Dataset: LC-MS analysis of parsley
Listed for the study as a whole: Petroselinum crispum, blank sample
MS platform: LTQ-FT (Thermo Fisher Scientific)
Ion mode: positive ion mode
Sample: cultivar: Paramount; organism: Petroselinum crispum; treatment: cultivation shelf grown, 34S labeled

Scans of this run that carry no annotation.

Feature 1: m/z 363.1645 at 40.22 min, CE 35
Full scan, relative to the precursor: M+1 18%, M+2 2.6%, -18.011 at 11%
<peaks>
x=155.0706, height=3
x=165.0535, height=2
x=182.9526, height=29
x=184.0271, height=2
x=200.8518, height=16
x=201.8888, height=2
x=327.2166, height=3
x=328.3488, height=1
x=345.1429, height=100
x=346.2112, height=15
</peaks>

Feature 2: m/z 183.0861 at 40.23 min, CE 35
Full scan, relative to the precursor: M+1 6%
<peaks>
x=69.0066, height=3
x=87.0256, height=1
x=98.9516, height=2
x=110.9445, height=4
x=129.0210, height=11
x=141.9185, height=3
x=146.9874, height=59
x=164.9489, height=100
</peaks>

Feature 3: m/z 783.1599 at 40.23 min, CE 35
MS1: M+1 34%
<peaks>
x=287.0783, height=28
x=288.1345, height=22
x=329.1611, height=5
x=518.1514, height=9
x=535.1998, height=48
x=536.1967, height=100
x=537.2167, height=26
x=560.1500, height=5
x=578.2408, height=6
x=766.1747, height=9
</peaks>

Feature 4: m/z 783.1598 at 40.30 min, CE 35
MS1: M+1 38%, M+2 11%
<peaks>
x=287.1304, height=36
x=329.1657, height=7
x=395.2482, height=2
x=449.0638, height=3
x=517.1821, height=8
x=535.1409, height=100
x=559.2957, height=3
x=577.2117, height=6
x=747.1450, height=2
x=765.1782, height=5
</peaks>

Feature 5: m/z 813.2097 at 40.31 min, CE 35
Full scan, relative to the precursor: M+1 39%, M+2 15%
<peaks>
x=271.1089, height=74
x=433.1252, height=100
x=519.2368, height=11
x=565.1663, height=14
x=595.1328, height=11
x=637.1993, height=8
x=651.1694, height=8
x=681.1517, height=96
x=727.1939, height=11
x=795.4267, height=4
</peaks>

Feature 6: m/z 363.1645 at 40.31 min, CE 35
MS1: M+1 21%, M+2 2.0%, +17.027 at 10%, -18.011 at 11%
<peaks>
x=137.1136, height=2
x=155.0310, height=3
x=165.0390, height=3
x=182.9496, height=30
x=183.9773, height=4
x=200.8604, height=20
x=201.9992, height=3
x=327.1751, height=5
x=345.1118, height=100
x=346.1537, height=34
</peaks>

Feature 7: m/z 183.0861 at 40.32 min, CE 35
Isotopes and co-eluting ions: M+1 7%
<peaks>
x=68.9913, height=5
x=87.0304, height=1
x=99.0014, height=3
x=111.0198, height=4
x=129.0412, height=11
x=141.9056, height=3
x=147.0730, height=60
x=165.0555, height=100
</peaks>

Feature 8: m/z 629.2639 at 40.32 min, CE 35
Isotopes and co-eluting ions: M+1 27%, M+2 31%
<peaks>
x=435.1512, height=84
x=452.9945, height=100
x=464.8453, height=37
x=467.2917, height=19
x=483.1180, height=49
x=496.3871, height=18
x=562.8366, height=32
x=585.5256, height=29
x=610.4828, height=47
x=611.2944, height=84
</peaks>

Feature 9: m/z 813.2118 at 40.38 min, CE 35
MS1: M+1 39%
<peaks>
x=271.1048, height=83
x=317.1101, height=8
x=433.2101, height=99
x=519.2341, height=11
x=565.2337, height=52
x=595.1697, height=13
x=637.2637, height=8
x=651.2824, height=8
x=681.1644, height=100
x=727.1899, height=13
</peaks>

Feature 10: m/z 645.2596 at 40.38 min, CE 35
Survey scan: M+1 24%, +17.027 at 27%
<peaks>
x=464.2927, height=50
x=469.3291, height=29
x=481.0300, height=29
x=482.2740, height=56
x=483.0704, height=51
x=601.3746, height=57
x=607.0208, height=35
x=613.3445, height=33
x=626.3428, height=100
x=627.2767, height=58
</peaks>

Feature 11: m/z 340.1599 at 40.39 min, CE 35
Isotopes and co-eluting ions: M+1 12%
<peaks>
x=104.9386, height=5
x=126.9741, height=4
x=207.1346, height=29
x=212.9902, height=1
x=230.9359, height=39
x=249.1074, height=12
x=287.1021, height=24
x=304.3774, height=25
x=305.0284, height=100
x=322.0458, height=4
</peaks>

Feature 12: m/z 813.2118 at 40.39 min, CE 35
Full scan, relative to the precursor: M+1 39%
<peaks>
x=271.1071, height=82
x=272.0972, height=15
x=433.1613, height=93
x=434.1474, height=28
x=565.1646, height=24
x=566.1859, height=11
x=595.1210, height=11
x=681.1939, height=100
x=682.1934, height=38
x=727.1774, height=13
</peaks>

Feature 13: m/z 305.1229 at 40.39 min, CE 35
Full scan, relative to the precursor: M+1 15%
<peaks>
x=127.0203, height=25
x=161.0492, height=18
x=184.1901, height=14
x=203.0696, height=68
x=221.0839, height=9
x=230.9121, height=40
x=259.2010, height=18
x=269.2127, height=15
x=286.3066, height=41
x=287.1462, height=100
</peaks>

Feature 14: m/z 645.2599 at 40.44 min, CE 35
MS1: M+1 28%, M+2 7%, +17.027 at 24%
<peaks>
x=464.4330, height=44
x=469.1965, height=41
x=482.1579, height=81
x=483.1873, height=69
x=485.2927, height=34
x=553.0818, height=31
x=601.2713, height=42
x=605.6144, height=32
x=626.3915, height=90
x=627.3571, height=100
</peaks>

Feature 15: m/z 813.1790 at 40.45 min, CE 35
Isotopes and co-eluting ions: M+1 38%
<peaks>
x=271.1903, height=51
x=317.1296, height=21
x=433.1637, height=61
x=519.2349, height=6
x=547.1583, height=7
x=565.1838, height=100
x=595.2348, height=8
x=681.2532, height=64
x=727.1464, height=9
x=795.2408, height=8
</peaks>

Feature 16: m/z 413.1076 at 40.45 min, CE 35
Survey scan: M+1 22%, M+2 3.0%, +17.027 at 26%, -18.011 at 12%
<peaks>
x=147.0048, height=4
x=163.0470, height=4
x=164.0753, height=5
x=165.1272, height=2
x=359.0065, height=3
x=368.7314, height=7
x=376.3642, height=4
x=377.1320, height=15
x=394.4103, height=18
x=395.0885, height=100
</peaks>

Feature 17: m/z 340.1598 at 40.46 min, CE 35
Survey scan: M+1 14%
<peaks>
x=104.9668, height=4
x=127.0250, height=4
x=207.0565, height=55
x=230.9820, height=37
x=249.1639, height=9
x=266.0486, height=2
x=287.1060, height=21
x=304.3732, height=17
x=304.9758, height=100
x=322.0521, height=2
</peaks>

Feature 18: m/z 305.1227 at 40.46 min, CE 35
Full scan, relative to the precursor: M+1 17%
<peaks>
x=99.0057, height=12
x=127.0165, height=29
x=161.0926, height=24
x=177.1460, height=11
x=184.0143, height=21
x=203.0273, height=76
x=221.0109, height=14
x=230.8145, height=44
x=263.1473, height=26
x=287.2369, height=100
</peaks>

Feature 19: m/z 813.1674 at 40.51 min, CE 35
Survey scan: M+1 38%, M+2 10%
<peaks>
x=271.0813, height=18
x=317.1893, height=18
x=359.1537, height=5
x=433.1478, height=21
x=547.1466, height=7
x=565.1577, height=100
x=595.0850, height=3
x=607.1473, height=6
x=681.1905, height=23
x=795.3321, height=5
</peaks>

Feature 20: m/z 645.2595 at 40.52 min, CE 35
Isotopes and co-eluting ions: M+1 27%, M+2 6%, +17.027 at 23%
<peaks>
x=469.5250, height=55
x=482.4589, height=68
x=483.2560, height=60
x=546.2004, height=49
x=553.0312, height=58
x=571.4695, height=39
x=613.1021, height=56
x=622.1799, height=46
x=626.3266, height=100
x=627.2234, height=73
</peaks>

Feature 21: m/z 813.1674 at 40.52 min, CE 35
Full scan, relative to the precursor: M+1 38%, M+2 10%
<peaks>
x=271.1053, height=15
x=317.0993, height=15
x=359.2134, height=5
x=433.2014, height=17
x=547.2001, height=7
x=565.1840, height=100
x=589.2784, height=3
x=607.1198, height=5
x=681.2099, height=18
x=795.1229, height=6
</peaks>

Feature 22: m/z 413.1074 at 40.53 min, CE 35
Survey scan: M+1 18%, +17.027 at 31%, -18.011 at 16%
<peaks>
x=147.0866, height=3
x=162.9837, height=3
x=164.0526, height=3
x=165.0562, height=2
x=230.9822, height=2
x=358.9550, height=3
x=368.6716, height=3
x=376.3466, height=3
x=377.1235, height=9
x=395.0172, height=100
</peaks>

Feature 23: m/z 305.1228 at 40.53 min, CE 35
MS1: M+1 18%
<peaks>
x=127.0315, height=47
x=161.0313, height=13
x=184.1187, height=21
x=202.9913, height=79
x=230.9500, height=63
x=245.1176, height=11
x=259.1699, height=14
x=263.2089, height=16
x=286.1782, height=22
x=287.1415, height=100
</peaks>

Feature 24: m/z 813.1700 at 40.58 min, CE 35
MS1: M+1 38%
<peaks>
x=271.1818, height=5
x=317.1010, height=21
x=359.1400, height=6
x=433.1155, height=6
x=547.1929, height=7
x=565.2361, height=100
x=589.2173, height=3
x=607.1616, height=5
x=681.2344, height=7
x=795.3145, height=4
</peaks>

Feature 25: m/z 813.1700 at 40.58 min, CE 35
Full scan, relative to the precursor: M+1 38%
<peaks>
x=271.0796, height=5
x=317.1294, height=17
x=359.2114, height=6
x=433.1985, height=6
x=547.2710, height=8
x=565.1630, height=100
x=589.2726, height=3
x=607.0941, height=5
x=681.2123, height=6
x=795.1196, height=5
</peaks>

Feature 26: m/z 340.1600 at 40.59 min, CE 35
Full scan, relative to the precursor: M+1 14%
<peaks>
x=104.9969, height=4
x=126.9793, height=4
x=182.8611, height=1
x=207.0565, height=67
x=231.0158, height=32
x=248.1646, height=2
x=248.9766, height=10
x=266.0121, height=2
x=287.0312, height=17
x=304.8763, height=100
</peaks>

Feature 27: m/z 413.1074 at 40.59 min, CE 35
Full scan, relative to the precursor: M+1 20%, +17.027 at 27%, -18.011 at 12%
<peaks>
x=146.9060, height=3
x=163.0269, height=5
x=163.9608, height=5
x=165.0811, height=2
x=252.1240, height=2
x=327.0783, height=2
x=359.0116, height=3
x=377.2245, height=10
x=394.3933, height=18
x=395.1179, height=100
</peaks>

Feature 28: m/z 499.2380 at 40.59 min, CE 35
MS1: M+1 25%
<peaks>
x=161.0285, height=23
x=291.2556, height=23
x=320.7957, height=37
x=331.2224, height=62
x=332.2846, height=34
x=337.2961, height=20
x=338.8680, height=56
x=454.3047, height=35
x=455.2564, height=50
x=481.2990, height=100
</peaks>

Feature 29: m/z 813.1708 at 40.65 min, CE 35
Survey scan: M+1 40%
<peaks>
x=317.0602, height=24
x=359.2161, height=7
x=433.1255, height=2
x=479.1503, height=3
x=547.2087, height=7
x=565.1682, height=100
x=589.2760, height=4
x=607.2040, height=5
x=681.1924, height=3
x=795.2902, height=5
</peaks>

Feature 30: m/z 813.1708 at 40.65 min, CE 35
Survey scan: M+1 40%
<peaks>
x=271.1787, height=3
x=317.1250, height=21
x=359.1310, height=7
x=433.1979, height=3
x=547.2002, height=9
x=565.1118, height=100
x=589.2321, height=4
x=607.0696, height=6
x=681.1833, height=4
x=795.1734, height=7
</peaks>

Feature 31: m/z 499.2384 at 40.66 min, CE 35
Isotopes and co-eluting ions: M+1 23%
<peaks>
x=160.8950, height=36
x=213.1279, height=34
x=288.2873, height=29
x=320.8501, height=33
x=323.0941, height=46
x=331.2322, height=46
x=453.3055, height=34
x=454.3829, height=54
x=455.3033, height=100
x=481.3368, height=95
</peaks>

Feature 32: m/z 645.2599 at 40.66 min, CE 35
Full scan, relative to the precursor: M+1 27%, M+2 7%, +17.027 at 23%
<peaks>
x=286.1569, height=7
x=288.2273, height=14
x=598.4870, height=15
x=601.6040, height=9
x=603.4260, height=6
x=610.3159, height=10
x=615.5026, height=8
x=616.3957, height=32
x=627.3041, height=9
x=628.2473, height=100
</peaks>

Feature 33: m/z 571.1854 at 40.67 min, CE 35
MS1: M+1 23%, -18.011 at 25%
<peaks>
x=262.0468, height=64
x=323.3359, height=86
x=379.2915, height=50
x=395.3360, height=44
x=520.3317, height=26
x=526.3364, height=27
x=527.2671, height=32
x=552.1520, height=30
x=553.1037, height=100
x=561.7654, height=72
</peaks>

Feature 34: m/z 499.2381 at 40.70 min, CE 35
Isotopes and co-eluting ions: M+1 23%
<peaks>
x=288.1471, height=14
x=289.1974, height=15
x=320.7437, height=24
x=331.2397, height=30
x=339.0024, height=39
x=452.9682, height=29
x=454.1776, height=26
x=455.2092, height=100
x=480.3840, height=18
x=481.3770, height=76
</peaks>

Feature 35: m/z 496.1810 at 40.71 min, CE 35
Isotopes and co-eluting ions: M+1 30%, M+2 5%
<peaks>
x=186.1045, height=2
x=204.1104, height=2
x=234.2090, height=4
x=252.1518, height=12
x=270.1606, height=31
x=288.1368, height=61
x=314.1732, height=7
x=332.1568, height=31
x=452.2404, height=100
x=478.2820, height=4
</peaks>

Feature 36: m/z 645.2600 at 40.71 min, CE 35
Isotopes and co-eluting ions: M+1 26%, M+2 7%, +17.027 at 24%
<peaks>
x=268.3000, height=11
x=286.1233, height=11
x=288.2846, height=23
x=588.1926, height=16
x=598.3923, height=22
x=600.3127, height=10
x=614.2997, height=12
x=616.3027, height=55
x=627.4872, height=51
x=628.3783, height=100
</peaks>

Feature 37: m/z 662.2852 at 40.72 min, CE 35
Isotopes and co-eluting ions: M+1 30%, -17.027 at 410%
<peaks>
x=273.1926, height=36
x=396.2772, height=25
x=499.4103, height=23
x=556.5807, height=24
x=576.3056, height=26
x=594.8649, height=76
x=618.2173, height=36
x=630.4272, height=26
x=643.2376, height=32
x=644.2551, height=100
</peaks>

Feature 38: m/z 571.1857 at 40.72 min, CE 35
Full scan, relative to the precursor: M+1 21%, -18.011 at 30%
<peaks>
x=262.1721, height=22
x=291.0065, height=21
x=323.2131, height=55
x=375.0378, height=22
x=379.1752, height=99
x=395.2573, height=100
x=527.2375, height=34
x=552.3962, height=47
x=553.3214, height=95
x=561.5102, height=56
</peaks>

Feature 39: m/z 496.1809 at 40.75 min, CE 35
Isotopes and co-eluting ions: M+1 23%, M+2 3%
<peaks>
x=186.0332, height=3
x=188.0376, height=2
x=234.1657, height=4
x=252.2030, height=12
x=270.1279, height=30
x=288.2208, height=56
x=314.1288, height=9
x=332.1442, height=30
x=452.2168, height=100
x=478.2039, height=4
</peaks>

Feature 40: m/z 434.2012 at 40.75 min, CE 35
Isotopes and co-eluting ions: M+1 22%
<peaks>
x=133.0431, height=15
x=189.0973, height=25
x=201.0468, height=24
x=219.0927, height=26
x=254.8214, height=84
x=258.8289, height=60
x=284.9138, height=100
x=294.3511, height=14
x=295.0372, height=97
x=416.7497, height=13
</peaks>

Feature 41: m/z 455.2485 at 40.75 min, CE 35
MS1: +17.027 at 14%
<peaks>
x=288.2973, height=11
x=290.2199, height=25
x=293.2485, height=11
x=323.0572, height=75
x=369.2501, height=13
x=409.3476, height=10
x=411.2808, height=98
x=436.2494, height=52
x=437.1282, height=100
x=446.3188, height=35
</peaks>

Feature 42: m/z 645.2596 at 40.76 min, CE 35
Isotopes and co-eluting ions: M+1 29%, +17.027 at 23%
<peaks>
x=253.1258, height=8
x=286.2691, height=13
x=288.1091, height=13
x=470.5136, height=11
x=513.0145, height=12
x=598.2585, height=17
x=610.4217, height=12
x=616.3394, height=51
x=628.2352, height=100
x=630.4120, height=11
</peaks>

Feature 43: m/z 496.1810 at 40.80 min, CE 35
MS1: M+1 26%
<peaks>
x=186.1687, height=2
x=203.9676, height=2
x=234.1607, height=5
x=252.1304, height=11
x=270.1111, height=28
x=288.1340, height=56
x=314.1943, height=8
x=332.2332, height=30
x=452.1987, height=100
x=478.3418, height=2
</peaks>

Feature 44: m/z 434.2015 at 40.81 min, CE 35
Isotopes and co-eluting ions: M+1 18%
<peaks>
x=132.9302, height=11
x=189.1272, height=22
x=201.1115, height=19
x=219.0445, height=24
x=254.9808, height=70
x=258.8714, height=58
x=285.0690, height=82
x=294.9011, height=100
x=302.1012, height=13
x=416.8538, height=11
</peaks>

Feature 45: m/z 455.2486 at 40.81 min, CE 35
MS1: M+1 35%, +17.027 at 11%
<peaks>
x=275.1492, height=11
x=289.1989, height=11
x=290.2313, height=15
x=323.1696, height=90
x=389.3952, height=24
x=411.3158, height=74
x=436.3446, height=47
x=437.3298, height=100
x=445.6682, height=16
x=446.3313, height=29
</peaks>

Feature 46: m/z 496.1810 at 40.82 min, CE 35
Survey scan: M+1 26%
<peaks>
x=252.0936, height=12
x=270.1702, height=36
x=271.1091, height=18
x=288.1367, height=61
x=289.2350, height=28
x=314.1391, height=8
x=332.1693, height=39
x=333.1911, height=19
x=452.2138, height=95
x=453.1852, height=100
</peaks>

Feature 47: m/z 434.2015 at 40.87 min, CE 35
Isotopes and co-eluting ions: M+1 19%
<peaks>
x=132.9985, height=14
x=189.0325, height=28
x=201.1221, height=21
x=219.0732, height=19
x=254.8770, height=76
x=258.0631, height=11
x=258.8532, height=58
x=284.9458, height=100
x=294.3174, height=16
x=295.0887, height=94
</peaks>

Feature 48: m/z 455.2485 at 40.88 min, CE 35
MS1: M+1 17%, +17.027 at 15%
<peaks>
x=247.1331, height=17
x=290.2719, height=12
x=293.0629, height=11
x=323.0674, height=100
x=389.3034, height=33
x=411.3325, height=65
x=436.3087, height=37
x=437.1884, height=52
x=445.5219, height=20
x=446.3529, height=33
</peaks>

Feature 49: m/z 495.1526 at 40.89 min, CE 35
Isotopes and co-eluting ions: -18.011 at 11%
<peaks>
x=229.1581, height=13
x=247.1640, height=81
x=332.2880, height=14
x=343.1496, height=11
x=363.1652, height=19
x=451.3336, height=14
x=459.3502, height=20
x=476.3968, height=76
x=477.3307, height=100
x=485.7333, height=13
</peaks>

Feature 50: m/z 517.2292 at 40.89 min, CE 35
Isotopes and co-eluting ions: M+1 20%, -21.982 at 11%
<peaks>
x=223.0988, height=9
x=224.1418, height=2
x=355.2740, height=4
x=365.2818, height=2
x=385.1863, height=100
x=472.3970, height=2
x=473.3253, height=2
x=498.4797, height=4
x=499.3093, height=6
x=508.3469, height=2
</peaks>

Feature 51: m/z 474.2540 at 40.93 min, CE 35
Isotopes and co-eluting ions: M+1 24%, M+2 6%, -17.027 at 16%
<peaks>
x=163.0322, height=100
x=295.1292, height=4
x=323.2666, height=2
x=323.8835, height=4
x=455.3547, height=2
x=456.4279, height=7
</peaks>

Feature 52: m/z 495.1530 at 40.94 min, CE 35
<peaks>
x=175.0613, height=12
x=229.0791, height=18
x=247.1370, height=75
x=333.2568, height=10
x=362.4224, height=14
x=363.2950, height=15
x=433.1849, height=12
x=451.3518, height=17
x=476.4225, height=39
x=477.2239, height=100
</peaks>

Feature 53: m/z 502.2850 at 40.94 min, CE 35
<peaks>
x=163.0014, height=100
x=178.1562, height=2
x=193.1183, height=1
x=294.9741, height=3
x=310.2705, height=2
x=324.2038, height=2
x=337.0265, height=2
x=350.2722, height=3
x=370.2946, height=2
x=484.3501, height=6
</peaks>

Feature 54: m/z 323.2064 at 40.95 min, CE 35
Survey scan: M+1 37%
<peaks>
x=124.0628, height=59
x=160.9849, height=16
x=201.0869, height=20
x=217.1176, height=14
x=263.1372, height=16
x=291.0932, height=26
x=295.2296, height=19
x=305.1789, height=100
x=306.1393, height=23
x=314.2896, height=13
</peaks>

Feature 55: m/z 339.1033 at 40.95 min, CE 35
<peaks>
x=118.9670, height=3
x=146.9664, height=100
x=216.9973, height=1
x=219.0888, height=2
x=237.0359, height=2
x=273.0605, height=1
x=311.2843, height=1
x=320.3937, height=2
x=321.1087, height=5
</peaks>

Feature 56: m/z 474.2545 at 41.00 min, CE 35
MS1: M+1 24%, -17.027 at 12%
<peaks>
x=163.0363, height=100
x=294.8979, height=7
x=323.0972, height=2
x=323.7477, height=3
x=455.2425, height=2
x=456.2961, height=5
x=457.0741, height=2
</peaks>

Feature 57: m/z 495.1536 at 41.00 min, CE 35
<peaks>
x=229.2813, height=20
x=247.1058, height=73
x=263.2308, height=9
x=319.1604, height=22
x=363.1534, height=20
x=433.1284, height=15
x=450.8386, height=9
x=459.1717, height=30
x=476.4390, height=58
x=477.2917, height=100
</peaks>

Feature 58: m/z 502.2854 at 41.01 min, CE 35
<peaks>
x=163.0710, height=100
x=178.1627, height=2
x=295.2305, height=2
x=324.7125, height=2
x=350.1272, height=2
x=370.2766, height=3
x=458.2734, height=1
x=466.3460, height=2
x=483.3954, height=2
x=484.3774, height=5
</peaks>

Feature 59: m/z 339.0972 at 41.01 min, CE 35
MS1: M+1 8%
<peaks>
x=119.0589, height=3
x=146.9182, height=100
x=162.9529, height=1
x=320.3884, height=2
x=321.1566, height=6
</peaks>

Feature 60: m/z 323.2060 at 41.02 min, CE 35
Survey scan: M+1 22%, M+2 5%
<peaks>
x=123.9460, height=24
x=161.0291, height=27
x=199.0155, height=22
x=217.2033, height=24
x=251.1241, height=19
x=259.0780, height=16
x=263.0922, height=23
x=291.1029, height=37
x=295.1451, height=21
x=305.1664, height=100
</peaks>

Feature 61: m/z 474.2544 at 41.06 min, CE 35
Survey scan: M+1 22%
<peaks>
x=163.0385, height=100
x=294.1936, height=2
x=294.9576, height=6
x=323.8356, height=8
x=324.6620, height=21
x=429.2529, height=1
x=455.3492, height=1
x=456.4380, height=7
</peaks>

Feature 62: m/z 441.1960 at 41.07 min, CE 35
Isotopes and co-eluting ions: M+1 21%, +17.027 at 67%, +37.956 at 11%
<peaks>
x=133.0131, height=2
x=193.0109, height=100
x=276.1289, height=2
x=279.1379, height=3
x=397.1937, height=5
x=399.9615, height=2
x=405.2058, height=2
x=423.2251, height=16
x=424.1974, height=6
x=431.4896, height=2
</peaks>

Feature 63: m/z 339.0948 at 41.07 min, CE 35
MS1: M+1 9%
<peaks>
x=119.0376, height=3
x=146.9905, height=100
x=162.8569, height=1
x=321.0688, height=7
</peaks>

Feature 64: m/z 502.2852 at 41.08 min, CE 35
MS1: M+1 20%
<peaks>
x=163.0186, height=100
x=294.9414, height=9
x=310.1203, height=3
x=324.1263, height=4
x=339.3609, height=3
x=350.1755, height=3
x=370.2463, height=4
x=483.5367, height=2
x=484.2038, height=8
x=492.8434, height=3
</peaks>

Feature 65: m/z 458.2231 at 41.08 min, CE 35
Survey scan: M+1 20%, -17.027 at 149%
<peaks>
x=144.9427, height=8
x=162.9396, height=21
x=265.0294, height=5
x=302.9074, height=8
x=320.1220, height=12
x=320.8644, height=100
x=325.1787, height=5
x=338.2048, height=18
x=339.0194, height=97
x=440.7156, height=15
</peaks>

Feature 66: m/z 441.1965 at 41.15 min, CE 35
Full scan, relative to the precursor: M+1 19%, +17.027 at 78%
<peaks>
x=192.9951, height=100
x=276.1430, height=4
x=279.2013, height=6
x=308.7998, height=6
x=397.3244, height=4
x=399.9754, height=3
x=405.3328, height=2
x=422.4110, height=4
x=423.2168, height=20
x=424.2781, height=6
</peaks>

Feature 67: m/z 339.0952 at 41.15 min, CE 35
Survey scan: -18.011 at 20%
<peaks>
x=119.0106, height=3
x=146.9263, height=100
x=162.9887, height=2
x=320.1569, height=1
x=320.9868, height=7
</peaks>

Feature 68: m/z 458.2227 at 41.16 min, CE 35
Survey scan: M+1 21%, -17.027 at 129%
<peaks>
x=144.9890, height=8
x=162.9335, height=17
x=265.0446, height=6
x=303.0418, height=7
x=319.9558, height=11
x=320.8625, height=96
x=338.2156, height=19
x=338.8921, height=100
x=439.3905, height=7
x=440.4503, height=13
</peaks>

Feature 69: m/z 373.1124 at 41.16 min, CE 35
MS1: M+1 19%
<peaks>
x=279.9766, height=9
x=287.0113, height=8
x=309.9678, height=9
x=327.0575, height=8
x=329.2719, height=29
x=340.2445, height=9
x=345.2802, height=21
x=354.1656, height=28
x=355.2509, height=100
x=364.7023, height=9
</peaks>

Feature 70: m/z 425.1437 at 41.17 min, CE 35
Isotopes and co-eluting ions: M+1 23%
<peaks>
x=177.0034, height=3
x=248.9688, height=3
x=251.1067, height=2
x=257.1212, height=3
x=263.1287, height=100
x=301.1905, height=7
x=389.1522, height=3
x=406.3799, height=9
x=407.1936, height=18
x=415.2060, height=3
</peaks>

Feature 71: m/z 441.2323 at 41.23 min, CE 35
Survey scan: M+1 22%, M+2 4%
<peaks>
x=146.8611, height=9
x=193.0746, height=100
x=275.9475, height=7
x=279.1641, height=6
x=308.9449, height=19
x=397.2864, height=4
x=399.8761, height=5
x=422.4469, height=7
x=423.1859, height=23
x=424.2471, height=6
</peaks>

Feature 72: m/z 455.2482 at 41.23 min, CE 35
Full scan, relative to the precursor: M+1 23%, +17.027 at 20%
<peaks>
x=160.8144, height=13
x=287.0990, height=25
x=293.1725, height=17
x=323.0967, height=19
x=409.2353, height=17
x=410.5046, height=17
x=411.2077, height=100
x=419.1726, height=16
x=436.3943, height=68
x=437.2747, height=100
</peaks>

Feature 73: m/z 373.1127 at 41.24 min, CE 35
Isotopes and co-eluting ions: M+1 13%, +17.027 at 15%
<peaks>
x=209.0581, height=17
x=298.1833, height=14
x=310.2390, height=16
x=313.2112, height=49
x=326.2621, height=16
x=341.1527, height=22
x=343.2783, height=16
x=354.0665, height=34
x=355.2034, height=100
x=356.2328, height=31
</peaks>

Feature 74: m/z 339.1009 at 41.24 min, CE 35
<peaks>
x=119.0443, height=3
x=146.9843, height=100
x=297.2307, height=1
x=303.1992, height=2
x=311.1592, height=2
x=321.2852, height=6
x=330.2623, height=2
</peaks>

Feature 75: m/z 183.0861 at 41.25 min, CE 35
<peaks>
x=68.9778, height=4
x=86.9651, height=1
x=98.9179, height=3
x=111.0249, height=3
x=128.9437, height=11
x=141.8543, height=3
x=146.9927, height=61
x=155.0641, height=1
x=164.9594, height=100
</peaks>

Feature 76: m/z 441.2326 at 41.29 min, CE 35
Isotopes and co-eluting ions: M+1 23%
<peaks>
x=129.0805, height=7
x=146.9580, height=12
x=192.9797, height=100
x=276.0285, height=9
x=279.2038, height=10
x=308.8163, height=38
x=405.0421, height=6
x=422.4753, height=9
x=423.2074, height=42
x=424.2502, height=11
</peaks>

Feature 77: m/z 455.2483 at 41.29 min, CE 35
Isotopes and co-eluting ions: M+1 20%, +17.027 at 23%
<peaks>
x=160.9772, height=18
x=287.2009, height=21
x=293.2621, height=25
x=305.1948, height=9
x=322.7620, height=24
x=374.4610, height=11
x=411.1561, height=85
x=436.2350, height=74
x=437.1562, height=100
x=446.3650, height=17
</peaks>

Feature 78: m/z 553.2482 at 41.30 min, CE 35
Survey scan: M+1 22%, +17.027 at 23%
<peaks>
x=369.2423, height=18
x=391.2939, height=30
x=405.2216, height=16
x=423.2621, height=24
x=491.2031, height=17
x=507.0649, height=20
x=508.3295, height=18
x=509.4213, height=22
x=534.5182, height=24
x=535.3633, height=100
</peaks>

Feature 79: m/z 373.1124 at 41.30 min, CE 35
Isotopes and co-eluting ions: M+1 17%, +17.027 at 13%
<peaks>
x=151.1113, height=17
x=197.1116, height=14
x=210.0997, height=26
x=285.1035, height=16
x=313.1956, height=20
x=315.2597, height=14
x=345.3240, height=69
x=354.3566, height=53
x=355.1962, height=100
x=358.1385, height=14
</peaks>

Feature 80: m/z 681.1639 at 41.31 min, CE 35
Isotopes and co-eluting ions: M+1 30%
<peaks>
x=271.1010, height=74
x=433.2477, height=100
x=475.3020, height=3
x=501.1915, height=1
x=519.2208, height=46
x=595.1909, height=47
x=637.2611, height=9
x=662.6965, height=4
x=663.3506, height=5
</peaks>

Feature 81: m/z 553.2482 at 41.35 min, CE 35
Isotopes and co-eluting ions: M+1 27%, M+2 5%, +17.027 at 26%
<peaks>
x=386.9857, height=18
x=405.1360, height=40
x=406.3367, height=20
x=423.1038, height=67
x=424.1708, height=23
x=489.1757, height=20
x=508.6926, height=18
x=521.6623, height=17
x=534.6711, height=51
x=535.3878, height=100
</peaks>

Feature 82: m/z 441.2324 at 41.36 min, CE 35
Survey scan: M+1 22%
<peaks>
x=146.9919, height=9
x=193.0816, height=72
x=235.1209, height=8
x=276.0935, height=6
x=279.1074, height=11
x=308.9995, height=20
x=397.2451, height=10
x=405.1287, height=9
x=423.0186, height=100
x=424.2027, height=30
</peaks>

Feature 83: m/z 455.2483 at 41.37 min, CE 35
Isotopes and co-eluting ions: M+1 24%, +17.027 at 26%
<peaks>
x=207.1978, height=14
x=275.0142, height=8
x=293.2114, height=17
x=374.2174, height=11
x=408.0477, height=11
x=409.1534, height=9
x=411.2342, height=29
x=436.2142, height=65
x=437.2183, height=100
x=446.4886, height=9
</peaks>

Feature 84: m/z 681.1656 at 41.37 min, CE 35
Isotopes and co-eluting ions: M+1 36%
<peaks>
x=271.0932, height=81
x=433.1434, height=100
x=475.1992, height=3
x=501.2269, height=2
x=519.2274, height=51
x=595.1342, height=52
x=636.6223, height=3
x=637.3596, height=12
x=662.4710, height=2
x=663.2888, height=9
</peaks>

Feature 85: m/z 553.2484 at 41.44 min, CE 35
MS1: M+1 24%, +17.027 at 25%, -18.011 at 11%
<peaks>
x=213.0537, height=44
x=304.1298, height=38
x=405.2969, height=94
x=406.2177, height=39
x=423.4081, height=100
x=424.2474, height=46
x=534.5620, height=86
x=535.3463, height=97
x=543.3983, height=34
x=544.3258, height=32
</peaks>

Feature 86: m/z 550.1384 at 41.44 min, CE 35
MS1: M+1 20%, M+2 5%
<peaks>
x=178.0823, height=9
x=181.0052, height=11
x=213.0092, height=85
x=215.1226, height=7
x=302.1126, height=100
x=417.1629, height=6
x=461.1388, height=29
x=464.2250, height=29
x=506.2775, height=8
x=532.1758, height=17
</peaks>

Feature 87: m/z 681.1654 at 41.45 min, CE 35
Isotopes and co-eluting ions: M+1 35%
<peaks>
x=271.0916, height=75
x=433.1259, height=100
x=475.2033, height=3
x=501.1547, height=2
x=519.1726, height=47
x=595.2095, height=48
x=636.5581, height=2
x=637.3433, height=9
x=662.4440, height=4
x=663.2636, height=8
</peaks>

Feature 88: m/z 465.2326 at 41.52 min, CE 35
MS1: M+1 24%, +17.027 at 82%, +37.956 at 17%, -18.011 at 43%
<peaks>
x=177.0409, height=17
x=249.0648, height=19
x=280.2357, height=17
x=284.0848, height=21
x=285.1075, height=27
x=303.1321, height=58
x=314.9312, height=18
x=333.2565, height=41
x=406.3300, height=31
x=447.2404, height=100
</peaks>

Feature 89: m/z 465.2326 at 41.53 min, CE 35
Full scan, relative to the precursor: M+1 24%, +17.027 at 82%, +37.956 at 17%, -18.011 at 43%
<peaks>
x=173.1085, height=22
x=291.2366, height=13
x=305.1440, height=44
x=403.1334, height=14
x=406.3554, height=76
x=407.2831, height=15
x=430.4039, height=25
x=431.2112, height=21
x=448.3286, height=100
x=449.1815, height=99
</peaks>

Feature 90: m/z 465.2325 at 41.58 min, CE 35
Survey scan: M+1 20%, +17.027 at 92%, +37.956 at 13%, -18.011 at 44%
<peaks>
x=217.1400, height=14
x=280.2225, height=26
x=285.2354, height=28
x=287.2234, height=13
x=303.2722, height=73
x=333.1025, height=25
x=429.3077, height=27
x=446.3958, height=25
x=447.3011, height=100
x=448.3516, height=12
</peaks>

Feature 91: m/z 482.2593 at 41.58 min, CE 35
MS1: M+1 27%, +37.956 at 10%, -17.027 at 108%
<peaks>
x=153.0785, height=9
x=319.8190, height=13
x=400.9843, height=15
x=436.3893, height=11
x=437.2762, height=9
x=446.3520, height=15
x=447.2381, height=7
x=464.2115, height=100
x=465.3352, height=7
x=472.9658, height=11
</peaks>

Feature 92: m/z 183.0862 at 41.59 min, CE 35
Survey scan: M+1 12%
<peaks>
x=68.9777, height=4
x=98.9707, height=3
x=111.0286, height=3
x=122.9853, height=2
x=128.9483, height=12
x=141.9388, height=2
x=146.9842, height=59
x=154.9924, height=1
x=164.9584, height=100
</peaks>

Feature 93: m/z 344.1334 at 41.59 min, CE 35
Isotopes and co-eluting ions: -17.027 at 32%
<peaks>
x=164.9698, height=24
x=213.1549, height=5
x=284.9644, height=2
x=298.3376, height=3
x=300.2935, height=2
x=307.3595, height=3
x=308.2366, height=3
x=315.3565, height=4
x=325.2913, height=20
x=326.6858, height=100
</peaks>

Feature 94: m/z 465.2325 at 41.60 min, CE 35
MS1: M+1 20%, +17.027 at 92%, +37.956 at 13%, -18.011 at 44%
<peaks>
x=173.1148, height=19
x=201.0424, height=14
x=305.0186, height=31
x=335.1014, height=20
x=406.4492, height=37
x=413.1637, height=14
x=430.2455, height=25
x=431.2659, height=23
x=448.3462, height=94
x=449.2979, height=100
</peaks>

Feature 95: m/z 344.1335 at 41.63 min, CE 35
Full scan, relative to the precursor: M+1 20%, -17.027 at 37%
<peaks>
x=162.9844, height=4
x=164.9286, height=26
x=182.0126, height=1
x=213.1486, height=3
x=309.2072, height=1
x=316.2784, height=2
x=326.7528, height=100
x=335.8087, height=1
x=337.9465, height=1
</peaks>

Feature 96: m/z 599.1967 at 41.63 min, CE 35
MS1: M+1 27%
<peaks>
x=461.1355, height=22
x=475.3115, height=24
x=476.3646, height=12
x=479.1057, height=9
x=485.1513, height=7
x=527.2790, height=9
x=545.1351, height=8
x=563.1949, height=100
x=580.5352, height=8
x=581.1461, height=80
</peaks>

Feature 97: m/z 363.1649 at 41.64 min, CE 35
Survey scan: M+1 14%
<peaks>
x=127.0542, height=8
x=201.0066, height=16
x=259.0773, height=10
x=302.1707, height=8
x=317.0691, height=14
x=319.0979, height=13
x=327.1694, height=12
x=335.0671, height=10
x=345.1763, height=100
x=354.4060, height=11
</peaks>

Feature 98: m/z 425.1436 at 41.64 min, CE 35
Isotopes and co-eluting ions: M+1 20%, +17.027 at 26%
<peaks>
x=186.9803, height=100
x=227.1281, height=67
x=257.1702, height=27
x=283.1463, height=22
x=301.0998, height=93
x=302.1351, height=21
x=319.1163, height=20
x=379.1240, height=25
x=406.3015, height=38
x=407.1769, height=56
</peaks>

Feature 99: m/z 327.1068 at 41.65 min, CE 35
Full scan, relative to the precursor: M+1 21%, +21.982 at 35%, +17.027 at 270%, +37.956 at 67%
<peaks>
x=137.1054, height=20
x=165.0596, height=66
x=182.9393, height=15
x=215.0345, height=18
x=250.9488, height=16
x=269.2538, height=15
x=270.1685, height=45
x=295.3005, height=18
x=298.3022, height=13
x=309.1149, height=100
</peaks>

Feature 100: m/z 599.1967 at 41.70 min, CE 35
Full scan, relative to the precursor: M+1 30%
<peaks>
x=431.2495, height=3
x=461.1445, height=22
x=475.2386, height=5
x=479.1339, height=8
x=485.2451, height=6
x=515.1646, height=3
x=527.1612, height=12
x=545.2426, height=10
x=563.1823, height=100
x=581.0955, height=94
</peaks>

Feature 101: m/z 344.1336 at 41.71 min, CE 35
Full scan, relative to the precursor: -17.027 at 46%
<peaks>
x=145.0211, height=1
x=163.0371, height=4
x=164.9760, height=27
x=325.7654, height=16
x=326.7250, height=100
</peaks>

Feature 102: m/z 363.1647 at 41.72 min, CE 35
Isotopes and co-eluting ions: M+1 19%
<peaks>
x=127.1365, height=20
x=201.1044, height=18
x=302.1441, height=24
x=303.2193, height=21
x=308.9752, height=16
x=316.3378, height=16
x=319.0270, height=40
x=335.0605, height=31
x=343.6607, height=25
x=345.3165, height=100
</peaks>

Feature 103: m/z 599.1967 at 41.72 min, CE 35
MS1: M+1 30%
<peaks>
x=461.0903, height=15
x=479.0294, height=9
x=485.3399, height=2
x=515.0270, height=3
x=527.1682, height=8
x=545.1284, height=10
x=563.2079, height=91
x=564.1537, height=8
x=581.1182, height=100
x=582.1325, height=9
</peaks>

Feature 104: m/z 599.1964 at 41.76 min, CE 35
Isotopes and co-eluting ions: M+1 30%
<peaks>
x=431.2291, height=2
x=437.1398, height=2
x=461.1589, height=19
x=479.0742, height=9
x=485.2041, height=5
x=515.1342, height=5
x=527.1539, height=12
x=545.2289, height=10
x=563.2921, height=100
x=581.1064, height=78
</peaks>

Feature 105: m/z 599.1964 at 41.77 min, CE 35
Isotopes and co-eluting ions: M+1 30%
<peaks>
x=461.1304, height=14
x=479.0765, height=8
x=485.2240, height=4
x=515.1008, height=3
x=527.2304, height=7
x=545.1422, height=6
x=563.1934, height=90
x=564.2731, height=5
x=581.1201, height=100
x=582.1613, height=5
</peaks>

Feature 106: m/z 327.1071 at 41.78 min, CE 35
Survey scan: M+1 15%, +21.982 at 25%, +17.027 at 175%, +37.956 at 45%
<peaks>
x=137.0530, height=29
x=165.0499, height=58
x=203.1593, height=15
x=214.9677, height=21
x=233.0673, height=22
x=269.2369, height=30
x=270.3079, height=90
x=295.1637, height=18
x=308.1852, height=15
x=309.1906, height=100
</peaks>

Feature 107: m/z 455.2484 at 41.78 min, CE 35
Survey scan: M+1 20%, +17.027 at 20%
<peaks>
x=143.0186, height=18
x=160.8818, height=28
x=188.9614, height=15
x=191.1917, height=23
x=293.2703, height=31
x=322.8398, height=30
x=411.2726, height=29
x=419.1709, height=16
x=436.2287, height=70
x=437.1613, height=100
</peaks>

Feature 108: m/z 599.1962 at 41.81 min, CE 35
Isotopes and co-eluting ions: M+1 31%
<peaks>
x=461.1287, height=17
x=479.0806, height=9
x=485.1371, height=4
x=515.1901, height=4
x=527.2026, height=9
x=545.1490, height=7
x=563.1846, height=98
x=564.1697, height=8
x=581.1219, height=100
x=582.1315, height=8
</peaks>

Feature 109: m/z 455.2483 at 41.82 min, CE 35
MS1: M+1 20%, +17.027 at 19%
<peaks>
x=143.0977, height=31
x=191.1961, height=18
x=293.1600, height=26
x=322.9258, height=25
x=349.1513, height=10
x=411.3128, height=35
x=419.2513, height=15
x=426.8881, height=15
x=436.3211, height=45
x=437.2383, height=100
</peaks>

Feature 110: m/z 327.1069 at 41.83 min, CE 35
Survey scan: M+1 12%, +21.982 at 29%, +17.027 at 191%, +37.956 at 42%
<peaks>
x=137.1260, height=14
x=165.0873, height=24
x=214.9447, height=25
x=229.1616, height=13
x=233.1172, height=22
x=269.1721, height=29
x=270.2656, height=82
x=295.1937, height=15
x=299.2161, height=24
x=309.2402, height=100
</peaks>

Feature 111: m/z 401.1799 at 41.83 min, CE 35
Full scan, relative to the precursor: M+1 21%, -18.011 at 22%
<peaks>
x=225.2347, height=1
x=243.1428, height=2
x=261.1854, height=2
x=279.1754, height=2
x=347.1189, height=2
x=365.1606, height=6
x=383.1483, height=100
</peaks>

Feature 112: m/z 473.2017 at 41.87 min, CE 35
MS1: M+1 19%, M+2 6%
<peaks>
x=207.1076, height=71
x=383.2928, height=100
x=384.4027, height=21
x=420.9184, height=37
x=429.2968, height=28
x=434.8317, height=57
x=442.2445, height=16
x=454.3162, height=53
x=455.2490, height=42
x=456.1460, height=16
</peaks>

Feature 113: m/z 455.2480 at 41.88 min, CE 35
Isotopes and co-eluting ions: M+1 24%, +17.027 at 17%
<peaks>
x=143.0885, height=81
x=191.1594, height=14
x=207.2202, height=17
x=293.3237, height=25
x=322.8616, height=28
x=409.2634, height=14
x=411.3601, height=63
x=418.9418, height=29
x=436.5368, height=53
x=437.3062, height=100
</peaks>

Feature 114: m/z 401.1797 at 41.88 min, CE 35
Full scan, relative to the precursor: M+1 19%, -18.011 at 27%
<peaks>
x=243.1568, height=1
x=261.0191, height=2
x=279.0743, height=1
x=347.1964, height=3
x=365.1899, height=6
x=383.1771, height=100
</peaks>

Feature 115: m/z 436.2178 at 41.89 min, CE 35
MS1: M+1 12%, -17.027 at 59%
<peaks>
x=135.0196, height=26
x=137.0826, height=33
x=248.9597, height=17
x=264.8778, height=24
x=273.0909, height=26
x=365.1533, height=13
x=383.0465, height=75
x=401.2182, height=100
x=417.1757, height=16
x=418.1236, height=19
</peaks>

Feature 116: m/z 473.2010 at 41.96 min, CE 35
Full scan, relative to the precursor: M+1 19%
<peaks>
x=207.0390, height=100
x=225.2386, height=14
x=249.0068, height=14
x=294.0617, height=15
x=383.2524, height=41
x=429.0946, height=24
x=434.9288, height=29
x=454.2903, height=41
x=455.1278, height=44
x=456.0511, height=60
</peaks>

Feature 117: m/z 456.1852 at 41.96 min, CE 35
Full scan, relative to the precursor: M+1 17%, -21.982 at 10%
<peaks>
x=143.0228, height=5
x=186.0028, height=7
x=204.0580, height=56
x=276.2538, height=8
x=294.0961, height=100
x=306.1522, height=10
x=324.0799, height=15
x=336.2356, height=6
x=366.1178, height=11
x=438.2273, height=18
</peaks>

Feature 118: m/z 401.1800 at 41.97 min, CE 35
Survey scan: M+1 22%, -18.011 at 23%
<peaks>
x=261.1384, height=2
x=339.2596, height=1
x=347.0572, height=2
x=365.2094, height=5
x=383.1646, height=100
</peaks>
